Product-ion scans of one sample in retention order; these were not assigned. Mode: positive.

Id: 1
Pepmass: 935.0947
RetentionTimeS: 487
mz_array: [86.099, 120.084, 72.083, 244.098, 357.157, 450.258, 470.240, 56.052, 70.067, 104.055, 114.057, 571.295, 709.369, 74.059, 84.046, 102.060, 136.078, 171.088, 214.129, 226.087, 229.096, 230.080, 246.120, 259.104, 288.088, 293.126, 319.221, 330.138]
intensity_array: [100, 50, 40, 40, 40, 40, 40, 30, 30, 30, 30, 30, 30, 20, 20, 20, 20, 20, 20, 20, 20, 20, 20, 20, 20, 20, 20, 20]

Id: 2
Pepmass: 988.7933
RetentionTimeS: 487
mz_array: [956.530, 86.099, 72.083, 244.107, 300.124, 319.211, 104.058, 114.062, 120.087, 136.078, 184.081, 187.077, 302.118, 357.149, 514.262, 581.282, 709.372, 201.092, 218.151, 219.161, 227.107, 229.100, 250.123, 358.140, 414.219, 473.198, 515.276, 557.264]
intensity_array: [100, 50, 40, 40, 40, 40, 30, 30, 30, 30, 30, 30, 30, 30, 30, 30, 30, 20, 20, 20, 20, 20, 20, 20, 20, 20, 20, 20]

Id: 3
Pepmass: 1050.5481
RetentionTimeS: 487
mz_array: [319.211, 470.240, 955.504, 1022.546, 86.101, 244.103, 357.183, 581.292, 709.369, 147.114, 184.075, 226.094, 320.206, 344.175, 392.299, 450.264, 471.243, 687.320, 692.377, 795.901, 884.467, 888.974, 907.515, 921.826, 959.505, 981.778, 984.510, 988.544]
intensity_array: [100, 55, 55, 55, 41, 41, 41, 41, 41, 28, 28, 28, 28, 28, 28, 28, 28, 28, 28, 28, 28, 28, 28, 28, 28, 28, 28, 28]

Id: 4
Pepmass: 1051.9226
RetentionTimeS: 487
mz_array: [86.099, 319.214, 470.246, 1049.533, 120.083, 229.089, 244.098, 246.116, 357.146, 72.083, 114.057, 133.069, 134.092, 147.119, 340.164, 450.249, 536.221, 571.279, 689.359, 709.380, 945.495, 955.521, 965.509, 972.114, 972.320, 994.532, 994.722, 994.917]
intensity_array: [100, 100, 100, 100, 75, 75, 75, 75, 75, 50, 50, 50, 50, 50, 50, 50, 50, 50, 50, 50, 50, 50, 50, 50, 50, 50, 50, 50]

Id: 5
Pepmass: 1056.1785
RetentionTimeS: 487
mz_array: [86.098, 709.350, 1051.574, 1052.162, 72.083, 187.087, 244.105, 300.138, 319.214, 357.149, 413.202, 470.249, 514.269, 708.340, 958.038, 1019.874, 1047.417, 1048.636, 1049.674, 1050.608, 1050.781, 1051.259, 1051.793, 1052.545, 1052.800, 1053.297, 372.673, 832.487]
intensity_array: [100, 100, 100, 100, 67, 67, 67, 67, 67, 67, 67, 67, 67, 67, 67, 67, 67, 67, 67, 67, 67, 67, 67, 67, 67, 67, 33, 33]

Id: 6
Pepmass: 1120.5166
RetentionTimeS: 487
mz_array: [319.206, 808.455, 1053.831, 1055.949, 1056.099, 1061.171, 72.081, 218.166, 450.252, 451.245, 581.305, 1003.189, 1019.703, 1022.834, 1038.145, 1055.250, 1056.360, 1057.383, 1077.254, 1084.550, 1087.431, 1090.519, 1094.663, 1101.565, 1112.572, 452.201, 840.885, 844.418]
intensity_array: [100, 75, 75, 75, 75, 75, 50, 50, 50, 50, 50, 50, 50, 50, 50, 50, 50, 50, 50, 50, 50, 50, 50, 50, 50, 25, 25, 25]

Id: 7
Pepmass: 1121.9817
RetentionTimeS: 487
mz_array: [1121.986, 184.079, 470.249, 1120.179, 56.069, 70.068, 72.080, 86.100, 244.109, 279.165, 319.209, 357.157, 462.982, 572.294, 574.009, 581.312, 616.293, 728.302, 1009.698, 1022.223, 1037.955, 1067.443, 1094.291, 1100.231, 1111.092, 1115.570, 1118.501, 1119.060]
intensity_array: [100, 9, 9, 9, 6, 6, 6, 6, 6, 6, 6, 6, 6, 6, 6, 6, 6, 6, 6, 6, 6, 6, 6, 6, 6, 6, 6, 6]

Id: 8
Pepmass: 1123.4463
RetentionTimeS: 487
mz_array: [319.216, 1120.796, 1121.934, 147.078, 471.243, 908.193, 954.075, 956.517, 1032.443, 1036.525, 1038.155, 1060.974, 1061.377, 1090.849, 1109.172, 1109.761, 1109.879, 1115.096, 1115.396, 1115.650, 1118.802, 1119.549, 1119.972, 1120.325, 1120.565, 1120.984, 1121.115, 1121.723]
intensity_array: [100, 100, 100, 67, 67, 67, 67, 67, 67, 67, 67, 67, 67, 67, 67, 67, 67, 67, 67, 67, 67, 67, 67, 67, 67, 67, 67, 67]

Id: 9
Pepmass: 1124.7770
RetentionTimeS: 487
mz_array: [1122.245, 319.209, 357.157, 959.618, 971.934, 1011.655, 1060.768, 1109.382, 1118.778, 1120.908, 1121.111, 1121.869, 1122.029, 1122.744, 244.116, 312.783, 398.115, 402.192, 485.239, 786.181, 1016.027, 1022.919, 1031.608, 1054.068, 1058.521, 1061.940, 1066.809, 1075.968]
intensity_array: [100, 67, 67, 67, 67, 67, 67, 67, 67, 67, 67, 67, 67, 67, 33, 33, 33, 33, 33, 33, 33, 33, 33, 33, 33, 33, 33, 33]

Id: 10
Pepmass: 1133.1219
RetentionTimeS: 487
mz_array: [1124.638, 1124.836, 1123.507, 274.149, 514.259, 1035.051, 1109.195, 1117.754, 1122.697, 1124.982, 1125.208, 1125.383, 1128.289, 184.081, 259.076, 340.298, 343.305, 381.271, 413.204, 602.082, 734.345, 735.458, 748.569, 782.686, 885.767, 896.402, 908.697, 924.542]
intensity_array: [100, 99, 75, 50, 50, 50, 50, 50, 50, 50, 50, 50, 50, 25, 25, 25, 25, 25, 25, 25, 25, 25, 25, 25, 25, 25, 25, 25]

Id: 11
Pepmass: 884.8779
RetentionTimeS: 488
mz_array: [120.087, 72.082, 86.099, 244.103, 319.208, 808.455, 56.049, 84.046, 101.073, 104.058, 226.089, 229.123, 250.131, 357.151, 358.196, 422.171, 425.220, 450.264, 470.252, 513.160, 571.305, 583.320, 709.395, 710.383, 740.413, 745.872, 746.379, 235.097]
intensity_array: [100, 60, 60, 60, 60, 60, 40, 40, 40, 40, 40, 40, 40, 40, 40, 40, 40, 40, 40, 40, 40, 40, 40, 40, 40, 40, 40, 20]

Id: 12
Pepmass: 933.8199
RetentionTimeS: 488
mz_array: [72.081, 86.101, 470.246, 810.430, 104.058, 120.084, 244.103, 357.162, 478.258, 581.305, 668.323, 709.323, 101.076, 102.059, 187.077, 200.104, 288.093, 300.136, 301.140, 319.221, 430.400, 450.249, 476.290, 506.253, 582.305, 731.343, 745.853, 782.363]
intensity_array: [100, 100, 100, 100, 75, 75, 75, 75, 75, 75, 75, 75, 50, 50, 50, 50, 50, 50, 50, 50, 50, 50, 50, 50, 50, 50, 50, 50]

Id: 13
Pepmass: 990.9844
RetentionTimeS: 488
mz_array: [470.252, 72.083, 86.103, 956.525, 114.057, 187.081, 218.160, 244.098, 319.221, 357.164, 709.380, 808.455, 930.461, 955.521, 136.080, 147.115, 229.094, 246.118, 413.230, 415.229, 587.277, 688.293, 711.365, 765.851, 785.409, 795.397, 805.668, 822.719]
intensity_array: [100, 54, 54, 54, 41, 41, 41, 41, 41, 41, 41, 41, 41, 41, 27, 27, 27, 27, 27, 27, 27, 27, 27, 27, 27, 27, 27, 27]

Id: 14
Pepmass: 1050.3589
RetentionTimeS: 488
mz_array: [319.208, 470.240, 709.361, 86.099, 218.156, 244.103, 357.162, 450.261, 581.298, 710.379, 955.495, 967.129, 972.723, 972.920, 1034.539, 1048.035, 1048.586, 1050.352, 187.075, 188.094, 245.096, 571.309, 871.371, 876.889, 925.157, 980.791, 988.332, 989.286]
intensity_array: [100, 82, 57, 43, 43, 43, 43, 43, 43, 43, 43, 43, 43, 43, 43, 43, 43, 43, 28, 28, 28, 28, 28, 28, 28, 28, 28, 28]

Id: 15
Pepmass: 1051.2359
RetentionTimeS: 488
mz_array: [319.203, 218.164, 709.353, 1006.039, 86.099, 244.105, 450.249, 470.246, 808.463, 965.521, 972.114, 972.333, 1023.045, 1049.164, 1049.483, 184.074, 228.150, 293.121, 320.216, 357.156, 671.295, 700.354, 710.368, 745.872, 818.339, 829.391, 943.504, 962.851]
intensity_array: [100, 70, 70, 70, 52, 52, 52, 52, 52, 52, 52, 52, 52, 52, 52, 35, 35, 35, 35, 35, 35, 35, 35, 35, 35, 35, 35, 35]

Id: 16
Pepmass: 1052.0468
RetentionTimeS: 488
mz_array: [319.203, 86.097, 72.082, 218.164, 244.096, 320.206, 357.159, 450.264, 470.243, 571.282, 994.514, 1049.050, 1049.182, 114.057, 130.090, 136.083, 187.081, 219.159, 229.096, 247.116, 343.180, 358.153, 709.365, 745.872, 760.943, 808.415, 844.157, 856.196]
intensity_array: [100, 78, 47, 47, 47, 47, 47, 47, 47, 47, 47, 47, 47, 31, 31, 31, 31, 31, 31, 31, 31, 31, 31, 31, 31, 31, 31, 31]

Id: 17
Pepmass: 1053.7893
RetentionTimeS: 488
mz_array: [1050.726, 1051.933, 1052.134, 184.079, 242.176, 319.211, 357.162, 470.243, 471.234, 475.349, 571.272, 709.365, 807.943, 884.145, 920.533, 944.000, 955.495, 956.216, 965.172, 965.342, 1007.386, 1015.422, 1026.590, 1034.390, 1038.145, 1043.413, 1047.476, 1049.187]
intensity_array: [100, 100, 100, 67, 67, 67, 67, 67, 67, 67, 67, 67, 67, 67, 67, 67, 67, 67, 67, 67, 67, 67, 67, 67, 67, 67, 67, 67]

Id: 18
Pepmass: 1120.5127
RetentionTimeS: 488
mz_array: [319.214, 1053.625, 86.103, 184.083, 244.100, 357.162, 369.976, 470.264, 709.353, 713.338, 731.354, 925.071, 930.499, 965.517, 1012.200, 1022.537, 1023.206, 1052.955, 1053.849, 1054.027, 1054.223, 1054.415, 1061.367, 1073.926, 1101.163, 1118.049, 998.129, 1001.320]
intensity_array: [100, 75, 50, 50, 50, 50, 50, 50, 50, 50, 50, 50, 50, 50, 50, 50, 50, 50, 50, 50, 50, 50, 50, 50, 50, 50, 25, 25]

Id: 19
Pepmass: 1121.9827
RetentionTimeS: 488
mz_array: [319.201, 1120.447, 1060.973, 1119.252, 1120.184, 184.077, 357.183, 470.237, 709.365, 973.135, 1005.883, 1010.024, 1022.550, 1026.527, 1103.875, 1105.234, 1118.608, 1119.055, 1119.521, 1119.713, 1119.963, 352.139, 372.201, 377.706, 660.322, 881.906, 1048.067, 1054.050]
intensity_array: [100, 80, 60, 60, 60, 40, 40, 40, 40, 40, 40, 40, 40, 40, 40, 40, 40, 40, 40, 40, 40, 20, 20, 20, 20, 20, 20, 20]

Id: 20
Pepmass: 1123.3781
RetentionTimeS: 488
mz_array: [319.206, 102.060, 244.100, 470.243, 535.310, 571.289, 709.380, 1012.549, 1033.943, 1038.181, 1053.534, 1060.960, 1078.154, 1100.371, 1109.808, 1115.705, 1117.570, 1119.031, 1119.713, 1119.901, 1120.391, 1120.508, 1120.776, 1120.917, 1121.049, 1121.379, 1121.619, 883.794]
intensity_array: [100, 67, 67, 67, 67, 67, 67, 67, 67, 67, 67, 67, 67, 67, 67, 67, 67, 67, 67, 67, 67, 67, 67, 67, 67, 67, 67, 33]

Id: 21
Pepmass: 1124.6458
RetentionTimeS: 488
mz_array: [1124.647, 1122.259, 184.075, 218.162, 319.221, 951.390, 1022.708, 1053.383, 1104.982, 1111.597, 1119.248, 1120.913, 1121.915, 1122.099, 1122.386, 1122.612, 229.087, 229.266, 274.019, 308.264, 581.332, 583.252, 785.823, 795.572, 798.857, 852.835, 873.326, 972.499]
intensity_array: [100, 8, 5, 5, 5, 5, 5, 5, 5, 5, 5, 5, 5, 5, 5, 5, 3, 3, 3, 3, 3, 3, 3, 3, 3, 3, 3, 3]

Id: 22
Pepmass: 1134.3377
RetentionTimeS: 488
mz_array: [1124.916, 1134.334, 1123.375, 1123.573, 1124.567, 184.085, 1098.889, 1106.725, 1120.080, 1120.983, 1121.722, 1121.925, 1123.111, 1123.973, 1124.463, 1124.718, 1125.043, 1125.166, 175.124, 189.128, 205.075, 209.982, 229.102, 471.219, 473.473, 474.525, 481.679, 536.192]
intensity_array: [100, 80, 60, 60, 60, 40, 40, 40, 40, 40, 40, 40, 40, 40, 40, 40, 40, 40, 20, 20, 20, 20, 20, 20, 20, 20, 20, 20]

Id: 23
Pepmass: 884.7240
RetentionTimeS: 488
mz_array: [120.084, 72.083, 86.099, 102.057, 104.053, 244.098, 357.156, 61.012, 84.047, 136.083, 229.089, 709.372, 83.921, 101.076, 114.057, 116.079, 173.062, 180.167, 187.081, 229.915, 246.122, 278.138, 288.095, 293.136, 300.177, 319.216, 326.191, 344.136]
intensity_array: [100, 80, 80, 80, 80, 80, 80, 60, 60, 60, 60, 60, 40, 40, 40, 40, 40, 40, 40, 40, 40, 40, 40, 40, 40, 40, 40, 40]

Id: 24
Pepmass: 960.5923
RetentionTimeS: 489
mz_array: [960.593, 184.075, 604.747, 185.880, 186.883, 204.092, 204.898, 205.992, 208.016, 212.028, 216.275, 223.040, 242.942, 246.888, 247.958, 256.200, 493.271, 499.876, 510.121, 512.291, 513.230, 514.533, 517.346, 530.586, 655.070, 667.339, 678.853, 689.019]
intensity_array: [100, 6, 6, 3, 3, 3, 3, 3, 3, 3, 3, 3, 3, 3, 3, 3, 3, 3, 3, 3, 3, 3, 3, 3, 3, 3, 3, 3]

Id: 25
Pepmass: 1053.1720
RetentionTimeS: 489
mz_array: [1053.178, 244.098, 571.289, 1050.794, 1050.908, 72.084, 86.101, 357.159, 470.240, 1026.531, 1049.719, 104.055, 120.083, 184.074, 201.092, 229.087, 250.038, 319.214, 340.135, 657.324, 709.368, 791.367, 882.683, 897.467, 901.382, 960.619, 960.737, 960.872]
intensity_array: [100, 27, 21, 21, 21, 16, 16, 16, 16, 16, 16, 11, 11, 11, 11, 11, 11, 11, 11, 11, 11, 11, 11, 11, 11, 11, 11, 11]

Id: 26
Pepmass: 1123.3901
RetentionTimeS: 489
mz_array: [1119.906, 1120.645, 86.101, 571.289, 1053.110, 1053.224, 1105.453, 1120.903, 1121.120, 1121.779, 120.083, 147.117, 319.219, 328.742, 652.347, 688.352, 709.361, 840.368, 908.362, 988.177, 1012.549, 1026.027, 1051.974, 1052.098, 1052.289, 1052.973, 1053.425, 1053.826]
intensity_array: [100, 100, 75, 75, 75, 75, 75, 75, 75, 75, 50, 50, 50, 50, 50, 50, 50, 50, 50, 50, 50, 50, 50, 50, 50, 50, 50, 50]

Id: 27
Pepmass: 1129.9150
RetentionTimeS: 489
mz_array: [1123.516, 274.147, 1129.904, 184.079, 1113.388, 1122.711, 1123.168, 1123.304, 1123.658, 59.005, 84.086, 131.057, 175.119, 304.348, 334.254, 346.727, 453.960, 462.885, 524.881, 709.499, 792.827, 881.331, 952.686, 969.780, 1012.330, 1031.924, 1045.544, 1112.352]
intensity_array: [100, 48, 48, 29, 29, 29, 29, 29, 29, 19, 19, 19, 19, 19, 19, 19, 19, 19, 19, 19, 19, 19, 19, 19, 19, 19, 19, 19]

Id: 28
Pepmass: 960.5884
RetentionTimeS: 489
mz_array: [960.588, 862.982, 120.086, 184.077, 132.957, 189.010, 212.980, 235.800, 244.113, 256.731, 275.078, 284.002, 287.022, 366.168, 371.030, 390.011, 423.191, 430.167, 492.179, 497.221, 515.751, 541.761, 585.405, 597.648, 606.559, 642.990, 656.380, 764.972]
intensity_array: [100, 4, 3, 3, 2, 2, 2, 2, 2, 2, 2, 2, 2, 2, 2, 2, 2, 2, 2, 2, 2, 2, 2, 2, 2, 2, 2, 2]

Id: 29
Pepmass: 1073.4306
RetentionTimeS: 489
mz_array: [184.079, 852.334, 960.584, 1055.455, 646.180, 911.375, 204.090, 366.152, 566.217, 690.274, 1053.821, 131.853, 172.132, 225.914, 244.100, 289.903, 293.107, 327.876, 388.286, 494.820, 497.253, 525.703, 528.225, 731.286, 781.954, 884.479, 907.641, 938.968]
intensity_array: [100, 68, 60, 56, 45, 45, 34, 34, 34, 34, 34, 23, 23, 23, 23, 23, 23, 23, 23, 23, 23, 23, 23, 23, 23, 23, 23, 23]

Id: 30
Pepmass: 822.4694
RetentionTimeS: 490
mz_array: [822.468, 129.107, 803.451, 804.455, 72.083, 805.464, 70.068, 244.131, 667.934, 755.100, 819.058, 819.722, 84.084, 86.096, 87.970, 104.058, 148.063, 175.124, 183.152, 184.115, 199.113, 227.064, 271.329, 392.217, 404.444, 426.229, 444.414, 449.703]
intensity_array: [100, 4, 3, 3, 3, 3, 2, 2, 2, 2, 2, 2, 1, 1, 1, 1, 1, 1, 1, 1, 1, 1, 1, 1, 1, 1, 1, 1]

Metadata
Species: Homo sapiens
Mass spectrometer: ABI Sciex 6600 TripleTOF
Study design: Untargeted metabolomics of MCF-7 breast cancer cells comparing control cells with YEATS4 knockdown cells. The study tests how this histone crotonylation reader affects fatty acid metabolism. Pooled QC samples were also run.
Material: breast cancer cells
Genotype: wild type
Strain: MCF-7
Sample: chromatography: Reversed phase; ACQUITY UPLC BEH Amide (100 x 2.1mm,1.7um)
Project: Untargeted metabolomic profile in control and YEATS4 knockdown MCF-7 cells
